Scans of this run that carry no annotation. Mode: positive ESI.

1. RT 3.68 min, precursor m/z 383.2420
{"mz": [81.0704,93.0704,95.0860,107.0860,109.1015,125.0962,149.0963,275.1999,349.2017,383.2424],
 "I": [4,4,5,5,4,3,3,3,3,100]}

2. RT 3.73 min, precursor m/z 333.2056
{"mz": [81.0704,95.0860,96.0893,109.1015,133.1011,245.1535,269.1897,287.2001,315.1952,333.2045],
 "I": [17,40,14,15,15,15,41,37,27,100]}

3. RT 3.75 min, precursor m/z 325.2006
{"mz": [81.0704,83.0497,93.0703,95.0859,107.0857,141.0908,289.1792,291.1948,307.1948,325.1986],
 "I": [26,39,30,36,26,24,46,39,23,100]}

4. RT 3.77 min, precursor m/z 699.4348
{"mz": [229.0746,247.0851,269.1057,333.1732,351.1836,369.1945,370.1977,387.2050,388.2083,699.4352],
 "I": [12,5,15,9,15,100,22,39,8,10]}

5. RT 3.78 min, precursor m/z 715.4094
{"mz": [245.0470,267.0676,268.0704,285.0776,349.1458,353.2297,367.1561,369.1962,385.1644,386.1657],
 "I": [67,100,18,39,33,13,41,12,51,12]}

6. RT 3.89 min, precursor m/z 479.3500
{"mz": [81.0704,172.1329,308.2267,443.3276,461.3372,462.3396,463.3492,479.3503],
 "I": [4,9,4,9,100,38,9,49]}

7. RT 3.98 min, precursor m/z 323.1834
{"mz": [81.0704,93.0713,95.0859,107.0858,121.1014,135.0805,137.0978,289.1791,305.1790,323.1829],
 "I": [9,8,11,7,7,6,7,10,7,100]}

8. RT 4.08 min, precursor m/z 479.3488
{"mz": [81.0703,95.0869,235.0943,237.1598,365.2431,443.3269,461.3375,462.3411,463.3529,479.3477],
 "I": [2,2,3,4,4,2,30,12,12,100]}

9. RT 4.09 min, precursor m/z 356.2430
{"mz": [168.1016,184.1331,202.1435,292.2260,310.2475,320.2272,328.2478,329.2513,338.2319,339.2422],
 "I": [15,49,25,17,19,22,100,25,91,22]}

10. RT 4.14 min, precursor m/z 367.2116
{"mz": [81.0705,95.0860,107.0870,109.1027,119.0858,229.0745,275.2051,287.2052,349.1999,367.2094],
 "I": [13,12,11,11,9,15,12,9,14,100]}

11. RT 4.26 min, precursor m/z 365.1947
{"mz": [81.0704,95.0859,205.0834,233.1535,281.1354,289.1842,325.1683,343.1789,349.2058,365.1992],
 "I": [22,25,21,21,20,22,30,22,21,100]}

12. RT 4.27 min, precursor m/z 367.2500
{"mz": [81.0704,93.0703,95.0859,107.0857,109.1015,177.1273,275.2047,281.1356,287.1998,367.2521],
 "I": [13,12,15,11,11,11,12,12,17,100]}

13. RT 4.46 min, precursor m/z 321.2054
{"mz": [113.0963,171.1166,173.1324,189.1272,257.1897,259.2054,275.2004,276.2036,303.1952,321.2042],
 "I": [28,36,41,53,55,40,100,26,37,63]}

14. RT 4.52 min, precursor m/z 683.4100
{"mz": [333.1583,333.2092,334.2126,335.2211,351.1680,355.1856,359.0280,371.2199,373.1977,374.2006],
 "I": [17,91,20,20,45,28,19,18,100,20]}

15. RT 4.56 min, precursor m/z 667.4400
{"mz": [317.1782,335.1879,336.1908,337.2343,353.1995,354.2025,355.1854,357.2006,371.2102,372.2136],
 "I": [9,52,10,26,100,17,33,10,98,18]}

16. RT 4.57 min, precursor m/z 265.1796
{"mz": [81.0704,95.0859,99.0808,109.1014,137.0960,149.0960,151.1116,219.1741,247.1691,249.1845],
 "I": [45,47,33,27,32,43,100,64,30,44]}

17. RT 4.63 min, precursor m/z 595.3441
{"mz": [140.0701,195.0992,196.1035,207.0994,234.1225,249.1132,251.1250,267.1206,351.2169,595.3445],
 "I": [9,100,10,19,27,9,30,29,37,91]}

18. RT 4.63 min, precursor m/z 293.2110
{"mz": [81.0704,93.0703,95.0859,107.0858,133.1012,151.1116,163.1116,177.1272,275.2003,277.2159],
 "I": [66,62,63,51,61,71,80,51,90,100]}

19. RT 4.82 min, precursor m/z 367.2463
{"mz": [81.0704,93.0703,95.0859,97.1016,99.0808,109.1015,125.0962,275.2005,293.2107,294.2141],
 "I": [39,28,36,30,31,27,27,52,100,24]}

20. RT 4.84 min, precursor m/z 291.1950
{"mz": [81.0704,93.0703,95.0496,95.0859,107.0494,149.0960,151.1116,163.1116,273.1846,275.2003],
 "I": [71,72,81,73,58,63,100,80,63,85]}

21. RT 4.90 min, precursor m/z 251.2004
{"mz": [81.0705,93.0703,95.0860,107.0858,109.1015,121.1013,135.0805,135.1168,191.1794,251.2044],
 "I": [100,89,95,70,63,57,42,39,44,63]}

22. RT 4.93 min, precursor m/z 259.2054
{"mz": [81.0705,95.0859,105.0702,121.1028,133.1012,147.1167,161.1324,173.1324,241.1948,243.2110],
 "I": [52,50,82,52,51,85,100,52,73,72]}

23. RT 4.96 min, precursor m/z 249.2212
{"mz": [81.0705,91.0547,93.0703,95.0859,119.0857,123.1170,133.1012,141.1273,231.2105,249.2252],
 "I": [76,41,100,47,40,30,29,68,33,58]}

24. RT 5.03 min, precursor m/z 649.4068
{"mz": [253.1947,299.2003,321.1822,322.1856,333.2033,334.2057,335.2187,339.1926,340.1959],
 "I": [5,7,37,8,100,22,28,22,6]}

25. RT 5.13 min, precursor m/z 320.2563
{"mz": [81.0704,95.0859,107.0858,109.1014,133.1012,151.1117,273.2209,274.2241,303.2368,320.2566],
 "I": [5,5,4,5,4,4,5,5,4,100]}

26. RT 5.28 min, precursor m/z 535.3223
{"mz": [81.0704,86.0969,95.0859,124.9998,125.0961,184.0732,207.0989,291.1925,347.2186,535.3233],
 "I": [5,10,5,5,5,100,5,18,7,86]}

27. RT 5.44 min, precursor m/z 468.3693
{"mz": [89.0617,95.0875,109.1032,133.0879,154.1246,296.2578,432.3471,450.3577,451.3628,468.3680],
 "I": [9,6,6,6,6,7,8,17,6,100]}

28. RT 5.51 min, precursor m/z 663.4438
{"mz": [81.0704,95.0859,109.1015,195.0992,221.1147,281.1357,315.1951,335.2189,337.1621,663.4526],
 "I": [19,20,16,20,17,21,23,23,17,100]}

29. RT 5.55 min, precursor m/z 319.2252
{"mz": [109.1014,123.1169,133.1011,147.1167,151.1116,255.2103,273.2208,274.2243,301.2155,319.2247],
 "I": [25,19,14,16,17,42,73,18,30,100]}

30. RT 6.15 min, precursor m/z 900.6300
{"mz": [147.1197,213.0099,214.9891,229.0013,281.1050,325.0766,409.1702,433.2977,434.3000,579.3754],
 "I": [19,12,11,42,11,12,12,100,33,16]}

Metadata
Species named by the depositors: Homo sapiens
MS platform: Q Exactive
Preparation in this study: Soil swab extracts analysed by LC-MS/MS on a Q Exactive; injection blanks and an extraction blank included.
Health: post rupture
Treatment: corpse decomposition
Time: 16 days since placement
Material: soil beneath corpse left hip
Setting: pine forest
Data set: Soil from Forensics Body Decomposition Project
